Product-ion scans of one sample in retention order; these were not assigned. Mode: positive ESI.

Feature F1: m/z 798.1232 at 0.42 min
622.030 20
177.102 13
161.078 10
160.076 100

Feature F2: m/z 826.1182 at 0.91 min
623.034 15
622.028 100
205.097 12
188.071 29

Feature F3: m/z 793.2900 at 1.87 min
468.193 21
467.190 100
350.096 6
349.089 42
265.142 9

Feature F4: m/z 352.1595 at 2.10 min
220.117 9
164.043 11
163.039 100
159.102 5
145.028 12
141.014 4
135.044 12
117.034 6

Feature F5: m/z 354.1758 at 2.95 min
175.096 8
164.043 7
163.039 100
157.088 9
145.027 11
135.044 32
117.034 6

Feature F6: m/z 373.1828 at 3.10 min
373.183 100
371.167 26
177.048 4
112.113 4
86.096 4

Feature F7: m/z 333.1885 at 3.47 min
333.188 100
270.115 12
231.149 9
228.104 8
201.104 8
165.053 12
147.043 9
146.060 18
139.086 10
136.074 24
135.067 22
120.079 9
86.098 11
84.081 26

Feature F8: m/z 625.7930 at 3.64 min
625.797 5
624.034 15
623.032 100
622.029 59
610.394 5
592.384 5
558.013 5
541.010 8
540.002 11
536.263 10
535.762 14
477.987 8
457.207 11

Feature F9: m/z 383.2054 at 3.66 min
383.205 100
381.187 7
365.193 8
255.121 4
225.115 5
221.078 14
149.073 4
130.089 5
120.080 7
104.051 5

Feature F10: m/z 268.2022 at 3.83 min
250.190 34
249.148 88
142.097 48
125.070 100
124.084 69
107.061 88
95.059 30
81.046 60

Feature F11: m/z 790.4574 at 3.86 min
773.451 15
772.447 29
771.439 42
770.433 100
755.439 12
754.433 14
753.424 26
752.421 93
593.390 18
592.386 35
436.274 6
435.278 44
255.211 26
161.134 10

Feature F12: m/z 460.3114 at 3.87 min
458.238 20
177.114 15
133.086 100
133.049 15
115.036 16
89.061 71

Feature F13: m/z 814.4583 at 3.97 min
814.458 100
812.443 99
755.440 25
754.436 56
753.425 39
752.422 95
632.380 15
592.384 11
591.373 10
590.369 27
574.373 11
573.361 10
572.359 25
430.333 12

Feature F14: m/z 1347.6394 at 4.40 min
578.375 5
577.375 13
417.334 10
416.324 28
415.321 100
401.342 9
295.102 10
273.221 5

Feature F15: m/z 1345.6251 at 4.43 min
579.387 10
577.372 19
419.351 9
418.343 4
417.335 32
416.325 28
415.321 100
401.340 16
399.327 4
325.113 9
295.101 11
273.220 11
163.060 8
163.039 4

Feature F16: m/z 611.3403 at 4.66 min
611.342 100
609.323 59
608.313 5
593.334 6
163.073 5

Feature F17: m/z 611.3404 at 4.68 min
611.342 100
609.327 50
551.294 4

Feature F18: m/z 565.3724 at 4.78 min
565.373 51
563.357 33
563.245 100
545.240 6
521.268 6
520.263 19
519.255 56
501.245 7
478.246 7
477.246 17
459.240 6
315.194 14
289.049 14
273.077 5

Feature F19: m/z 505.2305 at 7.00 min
505.232 100
460.193 6
459.190 12
323.194 8
245.015 6
227.004 9
198.974 4
170.979 50
142.950 4
124.937 12

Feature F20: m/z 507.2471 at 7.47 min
507.245 100
479.213 5
462.208 9
461.203 33
227.005 20
170.980 45
124.938 13

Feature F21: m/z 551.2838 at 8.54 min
551.286 100

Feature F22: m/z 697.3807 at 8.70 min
697.383 100

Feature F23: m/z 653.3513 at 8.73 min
653.352 100
638.307 10
637.305 28
582.246 13
581.245 33
525.184 5
393.088 14

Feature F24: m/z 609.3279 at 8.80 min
609.329 100

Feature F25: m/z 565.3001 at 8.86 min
565.301 100
327.338 3
310.309 15
299.298 4
283.276 3
282.279 15

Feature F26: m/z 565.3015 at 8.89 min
565.302 100
310.309 15
299.299 4
282.277 14

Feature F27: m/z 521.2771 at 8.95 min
521.275 100
80.948 4

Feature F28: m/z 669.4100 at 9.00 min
669.405 28
667.368 100
544.407 8
543.402 24
148.997 10

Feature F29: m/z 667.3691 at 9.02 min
667.369 100
544.400 4
543.400 10
521.415 3
148.997 9

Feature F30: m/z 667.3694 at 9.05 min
667.369 100
665.478 4
543.402 7
539.366 3

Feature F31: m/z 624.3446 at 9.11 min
622.029 100
540.006 11
477.991 4

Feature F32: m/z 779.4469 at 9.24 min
779.448 81
671.456 8
655.450 8
654.443 47
653.439 100
499.204 4
317.167 6
184.074 15

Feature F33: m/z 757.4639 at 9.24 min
631.451 9
615.455 7
614.451 40
613.446 78
351.219 6
337.272 9
278.181 16
277.180 100
250.187 5
249.184 14
231.174 7
203.181 4
184.073 6
137.059 27

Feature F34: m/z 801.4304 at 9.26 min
801.429 100
799.417 5
783.422 10
676.423 7
675.421 8
521.188 20
170.981 9

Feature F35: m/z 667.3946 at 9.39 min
667.396 79
560.406 7
559.395 12
543.395 5
542.390 35
541.388 100
519.402 6
467.246 5
387.150 6
148.997 36

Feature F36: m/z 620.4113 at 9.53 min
620.413 44
558.016 36
541.004 14
540.006 100
497.421 9
477.992 38
475.994 28
455.986 19
415.972 16
413.972 13
393.969 28
351.957 11
331.952 14
289.943 9

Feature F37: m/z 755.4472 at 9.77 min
755.446 80
753.449 5
648.448 4
647.451 7
631.446 7
630.441 41
629.437 100
499.201 4
391.205 5
373.204 5
317.178 6
184.073 4
148.997 7

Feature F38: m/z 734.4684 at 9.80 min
607.457 10
591.452 7
590.451 31
589.448 84
351.218 9
313.275 10
295.188 12
278.186 14
277.179 100
249.185 15
231.179 9
216.920 6
183.044 7
137.059 24

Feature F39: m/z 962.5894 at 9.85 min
962.588 100
683.360 14
681.347 13

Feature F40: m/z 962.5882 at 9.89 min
962.592 100
737.530 4
736.531 6
684.363 3
683.358 8
682.339 3
681.341 10
519.300 3
347.106 3

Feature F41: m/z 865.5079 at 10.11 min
820.491 5
819.498 6
799.518 13
798.518 59
797.518 100
520.306 6
519.299 13

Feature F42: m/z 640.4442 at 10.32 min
640.445 100
184.889 5
80.948 4

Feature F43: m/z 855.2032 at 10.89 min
855.204 100
342.768 4

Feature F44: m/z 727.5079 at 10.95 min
727.508 100
601.447 6
600.509 5
599.501 7
337.270 6
216.922 6
206.896 6
198.858 5

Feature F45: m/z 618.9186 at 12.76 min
616.584 37
615.579 39
540.004 100
477.994 32
455.985 20
368.953 23
295.897 19
237.985 24

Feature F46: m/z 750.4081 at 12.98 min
712.378 18
711.379 55
710.383 44
709.378 100
226.956 5
216.923 7

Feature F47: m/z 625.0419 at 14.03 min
623.034 18
622.031 100
558.018 5
540.008 11
477.990 4

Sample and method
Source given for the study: food metagenome
Acquired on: maXis
Extract: ethanol
Method: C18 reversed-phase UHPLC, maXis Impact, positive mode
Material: tomato
Title: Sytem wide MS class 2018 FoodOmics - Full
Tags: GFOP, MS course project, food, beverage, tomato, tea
